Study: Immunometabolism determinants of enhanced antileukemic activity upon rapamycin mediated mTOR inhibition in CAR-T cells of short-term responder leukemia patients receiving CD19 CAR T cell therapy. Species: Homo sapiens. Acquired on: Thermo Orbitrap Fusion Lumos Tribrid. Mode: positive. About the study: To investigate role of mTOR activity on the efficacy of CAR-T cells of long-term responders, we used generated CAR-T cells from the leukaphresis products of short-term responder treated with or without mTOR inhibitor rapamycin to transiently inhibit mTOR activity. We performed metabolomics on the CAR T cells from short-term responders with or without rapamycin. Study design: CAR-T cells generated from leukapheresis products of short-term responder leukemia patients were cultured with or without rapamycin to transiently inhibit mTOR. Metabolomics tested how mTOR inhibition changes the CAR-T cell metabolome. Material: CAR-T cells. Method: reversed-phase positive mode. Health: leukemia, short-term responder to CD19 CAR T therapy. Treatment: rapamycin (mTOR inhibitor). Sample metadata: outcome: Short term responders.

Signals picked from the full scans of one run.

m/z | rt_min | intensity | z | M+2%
311.1651 | 11.64 | 1.0e6 | - | -
335.1466 | 11.67 | 5.9e5 | - | -
348.2380 | 11.68 | 4.8e5 | - | -
385.1467 | 11.69 | 7.6e5 | - | -
380.1913 | 11.69 | 4.5e5 | - | -
251.1462 | 11.69 | 4.4e5 | - | -
363.1649 | 11.69 | 2.7e5 | - | -
271.1724 | 11.73 | 1.7e6 | - | -
217.9568 | 11.73 | 4.5e5 | - | -
273.1693 | 11.73 | 3.0e5 | - | -
256.1544 | 11.73 | 2.8e5 | - | -
332.2252 | 11.74 | 3.5e5 | - | -
232.1545 | 11.74 | 2.8e5 | - | -
477.2303 | 11.74 | 2.7e5 | - | -
242.1752 | 11.76 | 6.9e5 | - | -
264.1571 | 11.76 | 3.4e5 | - | -
283.1904 | 11.79 | 1.7e6 | 1 | -
323.1836 | 11.79 | 1.1e6 | 1 | -
339.1788 | 11.81 | 4.1e5 | - | -
256.1907 | 11.82 | 1.6e6 | - | -
252.1571 | 11.82 | 1.2e6 | - | -
262.2377 | 11.82 | 6.2e5 | - | -
184.1697 | 11.82 | 5.4e5 | - | -
166.1590 | 11.82 | 3.9e5 | - | -
221.1171 | 11.82 | 3.2e5 | - | -
253.1618 | 11.84 | 6.5e5 | - | -
296.1836 | 11.84 | 3.7e5 | - | -
149.1325 | 11.84 | 2.9e5 | - | -
183.1380 | 11.87 | 3.9e5 | - | -
222.1468 | 11.88 | 7.9e5 | - | -
286.2014 | 11.90 | 2.8e5 | - | -
384.2955 | 11.92 | 7.3e5 | - | -
258.1700 | 11.92 | 4.7e5 | - | -
136.0216 | 11.92 | 4.6e5 | - | -
315.1794 | 11.92 | 3.5e5 | - | -
367.2689 | 11.93 | 7.0e5 | - | -
389.2510 | 11.93 | 4.5e5 | - | -
205.0860 | 11.93 | 3.4e5 | - | -
422.2749 | 11.93 | 2.7e5 | - | -
277.1066 | 11.94 | 4.8e5 | - | -
353.1451 | 11.94 | 3.6e5 | - | -
216.1958 | 11.96 | 9.3e5 | - | -
592.2513 | 11.96 | 3.4e5 | - | -
334.2224 | 11.97 | 8.2e5 | 1 | -
363.1781 | 11.98 | 4.8e5 | - | -
314.1962 | 12.00 | 2.9e5 | - | -
229.1436 | 12.02 | 7.9e5 | - | -
263.1642 | 12.04 | 8.4e5 | 1 | -
316.2119 | 12.04 | 7.6e5 | - | -
382.2797 | 12.04 | 3.3e5 | - | -
365.1570 | 12.04 | 3.2e5 | - | -
281.1745 | 12.05 | 1.2e6 | 1 | -
258.2064 | 12.07 | 6.2e5 | - | -
241.1799 | 12.08 | 4.1e5 | - | -
272.1857 | 12.08 | 3.4e5 | - | -
339.1841 | 12.12 | 5.1e5 | - | -
311.2695 | 12.15 | 1.4e6 | 1 | -
466.2279 | 12.16 | 5.1e5 | - | -
321.1675 | 12.17 | 1.5e6 | - | -
213.1484 | 12.17 | 9.9e5 | - | -
230.1752 | 12.17 | 7.8e5 | - | -
471.1834 | 12.17 | 6.7e5 | - | -
301.1646 | 12.17 | 3.8e5 | - | -
279.0392 | 12.18 | 5.9e5 | - | -
257.0574 | 12.19 | 1.7e6 | - | -
323.1472 | 12.19 | 1.2e6 | 1 | -
408.2229 | 12.19 | 7.5e5 | - | -
274.0839 | 12.19 | 6.8e5 | - | -
413.1783 | 12.19 | 5.2e5 | - | -
159.0804 | 12.19 | 5.1e5 | - | -
339.1414 | 12.20 | 5.3e5 | - | -
299.1853 | 12.20 | 4.7e5 | - | -
181.1588 | 12.20 | 4.4e5 | - | -
268.2272 | 12.20 | 3.8e5 | - | -
198.1853 | 12.21 | 1.3e6 | 1 | -
270.1853 | 12.21 | 1.1e6 | - | -
180.1748 | 12.21 | 7.3e5 | - | -
163.1481 | 12.22 | 4.4e5 | - | -
176.1434 | 12.22 | 2.9e5 | - | -
313.2374 | 12.23 | 2.8e5 | - | -
191.1431 | 12.24 | 2.8e5 | - | -
487.2146 | 12.24 | 2.7e5 | - | -
253.1049 | 12.26 | 5.4e5 | - | -
227.1643 | 12.26 | 4.3e5 | - | -
482.2595 | 12.26 | 3.2e5 | - | -
383.1677 | 12.29 | 3.6e5 | - | -
214.2529 | 12.30 | 1.3e6 | 1 | -
379.1728 | 12.30 | 3.5e5 | - | -
232.1909 | 12.31 | 4.7e5 | - | -
300.1807 | 12.33 | 4.5e5 | - | -
415.2322 | 12.33 | 3.3e5 | - | -
442.3374 | 12.34 | 1.5e6 | 1 | -
200.2373 | 12.34 | 1.3e6 | - | -
425.3109 | 12.34 | 3.7e5 | - | -
236.1623 | 12.35 | 1.7e6 | 1 | -
197.1536 | 12.35 | 7.8e5 | - | -
215.1641 | 12.35 | 4.3e5 | - | -
371.1679 | 12.35 | 2.9e5 | - | -
327.1416 | 12.36 | 1.1e6 | - | -
161.1325 | 12.36 | 4.2e5 | - | -
230.2480 | 12.37 | 1.6e6 | 1 | -
322.1861 | 12.37 | 1.1e6 | - | -
350.2172 | 12.37 | 9.6e5 | - | -
286.9583 | 12.37 | 7.7e5 | - | -
284.9612 | 12.37 | 7.6e5 | - | -
335.1837 | 12.38 | 4.1e5 | - | -
401.1782 | 12.39 | 1.1e6 | 1 | -
396.2227 | 12.39 | 7.7e5 | - | -
293.1367 | 12.41 | 4.3e5 | - | -
471.2581 | 12.41 | 2.8e5 | - | -
268.1907 | 12.42 | 3.8e5 | - | -
243.1592 | 12.43 | 7.5e5 | - | -
475.2146 | 12.43 | 5.4e5 | - | -
470.2592 | 12.43 | 4.8e5 | - | -
424.2543 | 12.43 | 2.8e5 | - | -
373.2203 | 12.43 | 2.7e5 | - | -
368.2641 | 12.43 | 2.7e5 | - | -
272.2584 | 12.44 | 9.3e5 | - | -
238.1803 | 12.44 | 4.7e5 | - | -
256.1907 | 12.44 | 4.4e5 | - | -
439.1940 | 12.44 | 3.4e5 | - | -
291.1580 | 12.45 | 2.9e5 | - | -
103.9554 | 12.46 | 2.9e5 | - | -
369.1884 | 12.47 | 1.5e6 | - | -
226.1803 | 12.47 | 9.8e5 | - | -
344.2066 | 12.47 | 9.0e5 | - | -
200.2372 | 12.47 | 7.9e5 | - | -
302.1964 | 12.47 | 7.8e5 | - | -
349.1623 | 12.47 | 3.9e5 | - | -
225.1851 | 12.47 | 3.3e5 | - | -
286.2015 | 12.47 | 2.9e5 | - | -
311.2218 | 12.48 | 1.4e6 | 1 | -
167.1431 | 12.48 | 5.5e5 | - | -
392.2642 | 12.48 | 5.3e5 | - | -
255.1954 | 12.48 | 5.2e5 | - | -
440.3218 | 12.48 | 4.3e5 | - | -
408.2592 | 12.50 | 6.5e5 | - | -
288.2899 | 12.50 | 5.1e5 | - | -
185.1537 | 12.50 | 2.8e5 | - | -
351.2148 | 12.52 | 1.0e6 | - | -
374.2536 | 12.52 | 2.8e5 | - | -
261.1098 | 12.53 | 5.3e5 | - | -
163.0754 | 12.53 | 4.2e5 | - | -
552.2651 | 12.54 | 5.8e5 | 1 | -
401.1576 | 12.54 | 3.2e5 | - | -
490.3011 | 12.54 | 2.8e5 | - | -
213.1305 | 12.54 | 2.8e5 | - | -
214.2529 | 12.55 | 1.5e6 | - | -
557.2200 | 12.55 | 5.9e5 | - | -
288.2172 | 12.56 | 3.4e5 | - | -
529.2618 | 12.57 | 5.3e5 | - | -
304.2121 | 12.57 | 3.9e5 | - | -
300.2173 | 12.57 | 3.5e5 | - | -
466.3008 | 12.57 | 3.0e5 | - | -
243.1227 | 12.57 | 2.8e5 | - | -
297.1860 | 12.58 | 7.2e5 | - | -
240.1960 | 12.58 | 6.2e5 | - | -
444.2284 | 12.58 | 4.6e5 | - | -
258.2064 | 12.59 | 4.6e5 | - | -
313.1807 | 12.59 | 4.3e5 | - | -
149.0233 | 12.59 | 2.9e5 | - | -
227.1464 | 12.59 | 2.8e5 | - | -
404.2281 | 12.60 | 3.2e5 | - | -
370.1917 | 12.60 | 3.1e5 | - | -
151.1481 | 12.60 | 3.1e5 | - | -
230.2480 | 12.61 | 6.9e5 | - | -
587.3037 | 12.61 | 3.6e5 | - | -
518.2646 | 12.61 | 3.1e5 | - | -
199.1693 | 12.62 | 1.2e6 | - | -
297.1697 | 12.63 | 1.0e6 | - | -
263.1641 | 12.63 | 8.5e5 | - | -
591.2985 | 12.64 | 4.1e5 | - | -
517.2617 | 12.65 | 9.2e5 | - | -
256.1807 | 12.67 | 1.2e6 | - | -
274.2014 | 12.67 | 3.9e5 | - | -
295.1702 | 12.68 | 1.1e6 | - | -
302.2328 | 12.68 | 7.4e5 | - | -
390.2122 | 12.68 | 3.6e5 | - | -
342.2274 | 12.68 | 2.9e5 | - | -
500.3792 | 12.69 | 1.3e6 | 1 | -
533.2566 | 12.69 | 4.9e5 | - | -
192.1383 | 12.70 | 4.1e5 | - | -
291.1958 | 12.71 | 8.1e5 | - | -
239.2007 | 12.71 | 4.6e5 | - | -
459.2572 | 12.71 | 3.4e5 | - | -
344.2431 | 12.73 | 7.3e5 | - | -
362.1810 | 12.73 | 3.4e5 | - | -
227.1643 | 12.73 | 3.1e5 | - | -
437.2533 | 12.74 | 2.7e5 | - | -
349.1988 | 12.75 | 1.1e6 | 1 | -
527.2462 | 12.75 | 3.2e5 | - | -
193.1587 | 12.76 | 8.5e5 | - | -
327.2165 | 12.76 | 5.3e5 | - | -
183.1744 | 12.76 | 3.9e5 | - | -
409.1837 | 12.76 | 3.1e5 | - | -
185.1172 | 12.76 | 2.8e5 | - | -
489.2304 | 12.76 | 2.7e5 | - | -
211.1692 | 12.77 | 1.1e6 | - | -
411.2368 | 12.77 | 5.4e5 | - | -
451.2306 | 12.77 | 4.7e5 | - | -
